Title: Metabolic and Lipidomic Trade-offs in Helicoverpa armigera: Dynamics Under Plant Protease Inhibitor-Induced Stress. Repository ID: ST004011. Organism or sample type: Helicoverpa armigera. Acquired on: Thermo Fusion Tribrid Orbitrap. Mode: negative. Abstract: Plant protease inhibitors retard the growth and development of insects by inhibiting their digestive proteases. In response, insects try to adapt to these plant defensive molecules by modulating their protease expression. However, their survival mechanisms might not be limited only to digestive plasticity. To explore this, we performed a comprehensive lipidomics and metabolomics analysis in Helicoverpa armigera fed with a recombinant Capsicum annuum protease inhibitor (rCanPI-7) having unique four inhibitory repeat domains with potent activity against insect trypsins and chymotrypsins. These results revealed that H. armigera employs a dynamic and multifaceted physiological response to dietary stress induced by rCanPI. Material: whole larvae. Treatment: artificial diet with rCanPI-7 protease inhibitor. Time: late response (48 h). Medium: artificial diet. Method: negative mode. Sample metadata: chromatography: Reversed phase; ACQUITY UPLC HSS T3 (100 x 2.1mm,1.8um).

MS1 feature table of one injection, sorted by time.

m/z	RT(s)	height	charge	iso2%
767.5918	189	3.0e4	1	-
655.2424	189	2.8e4	1	-
444.3338	189	2.7e4	-	-
378.9189	189	2.5e4	-	-
441.2503	189	2.2e4	-	-
310.9313	189	2.1e4	-	-
387.2305	189	2.0e4	-	-
513.2505	189	1.7e4	-	-
874.5470	189	1.6e4	1	-
509.2379	189	1.5e4	-	-
452.9233	189	1.5e4	-	-
362.7146	189	1.4e4	-	-
445.2603	189	1.3e4	1	-
446.2880	189	1.3e4	-	-
495.3195	189	1.2e4	-	-
242.9437	189	1.2e4	-	-
260.8739	189	1.1e4	-	-
468.2694	189	1.1e4	-	-
514.8931	189	1.1e4	-	-
347.1720	191	7.5e4	1	-
689.3913	191	1.8e4	-	-
1065.6166	191	1.7e4	1	-
610.3373	191	1.5e4	1	-
890.5418	191	1.3e4	1	-
383.3112	191	1.2e4	-	-
872.5315	191	1.2e4	1	-
301.1665	191	1.1e4	-	-
770.3103	193	7.7e4	1	-
636.3421	193	6.4e4	1	-
997.6290	193	5.7e4	1	-
449.2686	193	4.6e4	-	-
624.3066	193	3.6e4	1	-
764.2935	193	3.4e4	-	-
397.2599	193	3.0e4	1	-
1129.6688	193	3.0e4	1	-
538.3164	193	2.6e4	-	-
383.3045	193	2.5e4	-	-
618.3207	193	2.4e4	-	-
583.3376	193	2.0e4	-	-
580.3267	193	1.1e4	-	-
339.2545	193	1.0e4	-	-
696.3062	195	7.1e4	1	-
622.4464	195	2.3e4	-	-
650.3094	196	3.8e4	1	-
562.3687	196	3.3e4	-	-
1085.6817	196	3.0e4	1	-
619.3221	196	2.5e4	1	-
680.3277	196	1.7e4	1	-
380.2818	196	1.5e4	-	-
712.2782	196	1.5e4	-	-
928.6429	196	1.4e4	1	-
567.3206	198	1.0e5	-	-
596.3598	198	1.7e4	-	-
618.3085	198	1.6e4	-	-
574.3266	198	1.6e4	-	-
610.3748	198	1.6e4	-	-
714.2789	198	1.4e4	-	-
711.2704	198	1.4e4	-	-
450.2723	198	1.2e4	-	-
1171.6594	198	1.1e4	-	-
973.6299	200	1.0e5	1	19
862.5960	200	8.0e4	1	16
567.3732	200	5.0e4	-	-
566.3017	200	4.4e4	1	-
931.5826	200	2.1e4	1	-
1077.6697	200	1.3e4	1	63
567.2979	200	1.0e4	-	-
281.2489	201	9.4e4	1	-
590.3231	201	8.7e4	1	-
566.3826	201	8.5e4	1	-
566.3900	201	6.5e4	-	-
479.3158	201	4.6e4	-	-
570.3741	201	2.9e4	-	-
604.3383	201	2.4e4	-	-
475.2054	201	2.4e4	-	-
481.4180	201	2.3e4	1	-
601.3400	201	2.2e4	1	-
566.4466	201	1.6e4	-	-
955.5825	201	1.4e4	1	-
886.5969	201	1.3e4	1	-
609.2568	201	1.1e4	-	-
633.3657	201	1.1e4	1	-
478.2585	203	3.0e4	1	-
479.2689	203	2.4e4	-	-
1150.7211	203	1.7e4	1	-
1129.6035	203	1.5e4	1	-
562.3821	203	1.2e4	-	-
578.2195	203	1.0e4	-	-
772.4812	203	1.0e4	1	-
478.2637	205	3.7e4	1	-
478.3337	205	2.6e4	-	-
566.3981	205	2.4e4	-	-
559.3202	205	1.3e4	-	-
566.2098	205	1.1e4	-	-
478.2409	205	1.1e4	-	-
478.1862	205	1.0e4	-	-
979.5806	206	7.8e4	1	16
562.2593	206	1.6e4	-	-
576.2718	206	1.2e4	-	-
1135.6204	208	4.3e4	1	21
770.3113	208	4.2e4	-	-
608.2537	208	3.9e4	-	-
1047.5681	208	1.7e4	1	-
624.2251	208	1.3e4	-	-
481.4076	208	1.1e4	-	-
470.3507	210	4.8e4	1	-
682.2582	210	4.1e4	-	-
409.2890	210	2.9e4	-	-
536.2539	210	2.7e4	-	-
750.2461	210	1.3e4	-	-
978.5765	210	1.3e4	-	-
832.2822	210	1.2e4	-	-
707.3961	210	1.1e4	-	-
478.2698	212	8.5e4	-	-
445.2847	212	2.1e4	-	-
910.5935	212	1.9e4	1	-
521.3351	212	1.3e4	-	-
930.6586	214	9.7e4	1	21
623.4547	214	8.2e4	1	-
625.4706	214	4.9e4	1	-
819.6246	214	4.4e4	1	-
467.2665	214	1.8e4	-	-
936.5642	214	1.7e4	1	37
809.5607	214	1.6e4	1	-
428.2847	214	1.6e4	-	-
333.2212	214	1.5e4	-	-
321.2113	214	1.4e4	-	-
960.5642	214	1.1e4	1	-
893.5929	215	7.9e4	1	21
409.3246	215	4.8e4	1	-
409.3212	215	2.8e4	1	-
478.3463	215	1.8e4	-	-
783.5434	215	1.5e4	-	-
567.3136	215	1.1e4	-	-
529.3063	217	4.0e4	1	-
529.2505	217	1.5e4	-	-
524.3011	217	1.2e4	-	-
342.2657	219	1.1e5	1	-
849.5030	219	1.5e4	1	-
399.2030	219	1.1e4	-	-
566.3825	221	2.9e4	-	-
619.3131	221	2.0e4	1	-
529.3015	222	2.9e4	1	-
529.3208	222	1.3e4	-	-
369.2653	222	1.3e4	-	-
381.2473	222	1.1e4	-	-
504.3105	224	8.6e4	1	12
529.2587	224	4.0e4	1	-
714.4731	224	3.1e4	1	14
625.3368	224	2.3e4	1	-
628.1992	224	1.3e4	-	-
621.4385	226	4.5e4	1	-
529.2636	226	3.7e4	-	-
374.2918	226	3.0e4	1	-
417.2863	226	2.9e4	1	-
478.2523	226	1.4e4	-	-
459.2967	226	1.3e4	-	-
561.3814	226	1.3e4	-	-
640.1996	228	1.5e4	-	-
660.3507	228	1.4e4	1	-
447.3122	228	1.2e4	-	-
653.4283	228	1.1e4	-	-
565.3361	231	2.7e4	-	-
373.2599	231	1.4e4	-	-
617.2979	231	1.1e4	-	-
365.2312	231	1.1e4	-	-
562.3527	231	1.0e4	-	-
396.2477	233	9.0e4	1	-
473.2839	233	8.3e4	-	-
477.2987	233	6.6e4	-	-
466.2946	233	6.4e4	1	-
358.2522	233	4.8e4	1	38
599.3216	233	4.4e4	1	-
703.3256	233	4.1e4	-	-
782.5308	233	3.4e4	-	-
619.4225	233	2.8e4	1	-
536.2527	233	2.7e4	1	33
477.2839	233	2.2e4	-	-
734.4188	233	1.5e4	-	-
441.2502	233	1.5e4	-	-
495.2426	235	1.1e5	1	5
350.2703	235	5.4e4	1	-
707.3942	235	4.7e4	1	31
257.2125	235	3.0e4	-	-
676.2402	235	2.7e4	1	-
337.1999	235	2.5e4	-	-
401.0867	235	2.5e4	-	-
604.2406	235	1.7e4	-	-
569.2960	235	1.4e4	-	-
630.2436	235	1.1e4	-	-
343.2493	235	1.1e4	-	-
329.0472	237	2.5e4	-	-
341.2699	237	1.2e4	-	-
437.3275	237	1.2e4	-	-
831.4001	237	1.1e4	-	-
682.2568	239	8.2e4	1	7
753.4957	239	7.9e4	1	14
781.5274	239	6.7e4	-	-
770.3094	239	6.2e4	1	9
719.4023	239	5.5e4	1	12
474.2878	239	2.6e4	-	-
744.2277	239	2.0e4	1	-
812.2151	239	1.5e4	-	-
489.2606	239	1.4e4	-	-
489.2779	239	1.4e4	-	-
690.3222	239	1.3e4	-	-
397.1689	239	1.0e4	-	-
687.4123	240	4.7e4	1	12
673.3966	240	4.3e4	1	-
546.2715	240	2.8e4	-	-
779.5111	240	2.6e4	1	-
545.2831	240	1.9e4	-	-
832.2804	240	1.7e4	1	-
573.3071	240	1.6e4	-	-
613.2699	240	1.6e4	-	-
764.2930	240	1.6e4	-	-
607.3048	240	1.5e4	-	-
900.2673	240	1.3e4	-	-
601.3028	240	1.3e4	-	-
604.3216	240	1.3e4	-	-
609.3803	240	1.1e4	-	-
969.5659	242	8.9e4	1	24
631.3316	242	5.7e4	1	-
553.3153	242	5.1e4	1	34
580.3401	242	4.7e4	1	-
397.3073	242	4.5e4	1	-
750.2443	242	4.0e4	1	-
733.4177	242	3.3e4	-	-
777.4593	242	2.7e4	-	-
473.3276	242	2.6e4	1	-
265.1482	242	2.5e4	-	-
692.2931	242	1.6e4	-	-
699.3193	242	1.5e4	-	-
709.3731	242	1.4e4	1	-
637.3072	242	1.3e4	-	-
449.3274	242	1.2e4	-	-
429.2859	242	1.1e4	-	-
581.3698	244	9.5e4	1	8
707.4382	244	5.6e4	1	-
571.3408	244	1.1e4	-	-
723.3889	244	1.0e4	-	-
521.2588	248	2.7e4	-	-
356.2808	248	1.7e4	-	-
568.2911	248	1.5e4	-	-
1007.5400	248	1.2e4	-	-
268.7792	248	1.2e4	-	-
582.1930	248	1.1e4	-	-
523.2555	248	1.0e4	-	-
271.2280	250	7.1e4	1	-
627.4853	250	2.8e4	1	-
643.2585	250	2.5e4	1	-
818.2321	250	2.5e4	-	-
721.4182	250	2.3e4	1	-
613.3394	250	1.6e4	-	-
778.4630	250	1.5e4	-	-
760.2805	250	1.2e4	-	-
696.1857	250	1.2e4	-	-
838.2968	251	3.5e4	1	-
675.4125	251	2.6e4	1	-
906.2842	251	2.3e4	-	-
327.2906	251	1.5e4	-	-
886.2196	251	1.5e4	-	-
711.3888	251	1.4e4	1	-
974.2712	251	1.3e4	1	-
672.2281	251	1.2e4	-	-
465.2495	251	1.1e4	-	-
383.3167	253	1.0e4	-	-
580.3622	255	5.1e4	-	-
492.3096	257	4.3e4	1	-
553.2706	257	1.8e4	1	-
669.4014	258	5.2e4	1	-
452.1873	258	4.8e4	-	-
312.2544	258	4.4e4	1	-
436.1923	258	3.5e4	-	-
541.2049	258	2.5e4	1	59
596.3344	258	1.9e4	1	-
270.7790	258	1.0e4	-	-
498.1926	260	5.6e4	1	-
462.2992	260	5.3e4	1	-
236.1055	260	1.9e4	-	-
715.5329	260	1.1e4	-	-
372.9015	260	1.0e4	-	-
566.1799	262	1.5e4	1	-
488.1635	262	1.1e4	-	-
453.1958	264	4.2e4	-	-
839.5603	264	2.8e4	1	-
326.9035	264	1.6e4	-	-
647.4530	264	1.5e4	-	-
301.2173	266	2.9e4	-	-
404.3018	266	1.6e4	-	-
304.9141	266	1.2e4	-	-
655.4949	266	1.0e4	-	-
471.3481	267	5.3e4	1	-
464.3147	267	2.1e4	1	-
802.8172	267	1.0e4	-	-
410.2734	269	2.1e4	1	-
515.3493	269	1.1e4	-	-
725.4276	271	6.5e4	1	-
655.4224	271	1.2e4	-	-
384.8844	271	1.0e4	-	-
489.3071	273	1.7e4	1	-
603.3179	274	4.9e4	-	-
841.4361	274	2.2e4	1	-
727.4435	276	1.1e5	1	13
763.4198	276	7.3e4	1	31
790.4388	276	2.3e4	1	-
533.3267	276	1.2e4	-	-
551.3440	276	1.1e4	-	-
593.2891	276	1.0e4	-	-
780.8267	276	1.0e4	-	-
360.7148	278	2.2e4	-	-
887.4257	278	1.8e4	1	-
690.4719	278	1.3e4	1	-
447.3074	280	2.9e4	-	-
651.3909	280	2.0e4	1	-
422.1404	282	5.4e4	1	-
890.5410	282	1.6e4	1	-
338.2702	283	1.1e5	1	-
377.1426	283	8.2e4	1	-
277.2174	283	7.5e4	1	-
406.1454	283	2.8e4	-	-
368.8897	283	2.4e4	-	-
419.2293	283	2.3e4	-	-
362.7144	283	2.3e4	-	-
378.1509	283	2.1e4	-	-
334.2519	283	1.8e4	-	-
604.3206	283	1.6e4	-	-
539.3705	283	1.2e4	-	-
344.2808	283	1.1e4	-	-
611.2998	285	5.6e4	1	29
858.5514	285	3.1e4	1	19
689.3159	285	3.0e4	-	-
406.2576	285	1.1e4	-	-
638.3190	287	1.8e4	-	-
704.3364	289	1.1e5	1	8
840.3128	289	5.2e4	1	-
908.3003	289	3.6e4	1	-
874.5462	289	2.8e4	1	-
976.2876	289	2.3e4	1	-
626.3217	289	1.9e4	-	-
872.5304	289	1.9e4	1	-
762.2963	289	1.9e4	-	-
854.5199	289	1.6e4	-	-
508.3409	289	1.3e4	-	-
772.3252	290	7.6e4	1	9
558.3341	290	2.6e4	-	-
1044.2756	290	1.7e4	-	-
902.2830	290	1.3e4	-	-
766.3091	290	1.3e4	-	-
933.6468	290	1.2e4	1	-
970.2701	290	1.1e4	-	-
698.3217	290	1.1e4	-	-
1112.2625	290	1.1e4	-	-
340.2858	290	1.0e4	-	-
723.4099	292	6.6e4	1	-
701.4003	292	5.3e4	-	-
719.5227	292	2.5e4	1	-
694.3095	292	2.0e4	1	28
655.3897	292	1.8e4	-	-
701.3820	292	1.5e4	-	-
830.2841	292	1.5e4	-	-
326.2703	292	1.5e4	-	-
581.3154	292	1.5e4	-	-
677.4044	292	1.5e4	1	-
475.1906	292	1.3e4	-	-
834.2960	292	1.3e4	-	-
898.2714	292	1.1e4	-	-
837.4032	294	4.3e4	1	-
759.3867	294	3.8e4	1	-
701.4628	294	3.2e4	-	-
856.5358	294	2.9e4	1	-
752.4391	294	1.4e4	-	-
745.4544	296	4.4e4	1	-
701.3925	296	4.4e4	1	-
739.4551	296	2.4e4	1	-
716.4880	297	2.3e4	1	-
407.2030	297	1.4e4	-	-
511.2591	297	1.4e4	-	-
738.3467	297	1.3e4	-	-
798.4439	297	1.2e4	-	-
784.4285	297	1.2e4	-	-
768.4829	297	1.1e4	-	-
535.4009	297	1.0e4	-	-
949.6055	299	4.7e4	1	28
339.2153	299	4.5e4	1	-
779.4511	299	3.4e4	1	-
725.4398	299	2.9e4	1	-
1141.7121	299	2.8e4	1	22
927.6578	299	2.5e4	1	-
813.4113	299	2.3e4	1	-
479.3106	299	2.0e4	-	-
754.3400	299	1.8e4	1	-
440.8892	299	1.7e4	-	-
489.2780	299	1.6e4	-	-
714.4050	299	1.4e4	1	-
761.3832	299	1.2e4	-	-
414.1354	299	1.1e4	-	-
671.2685	301	5.2e4	1	30
698.2882	301	4.1e4	1	-
795.4367	301	3.7e4	1	-
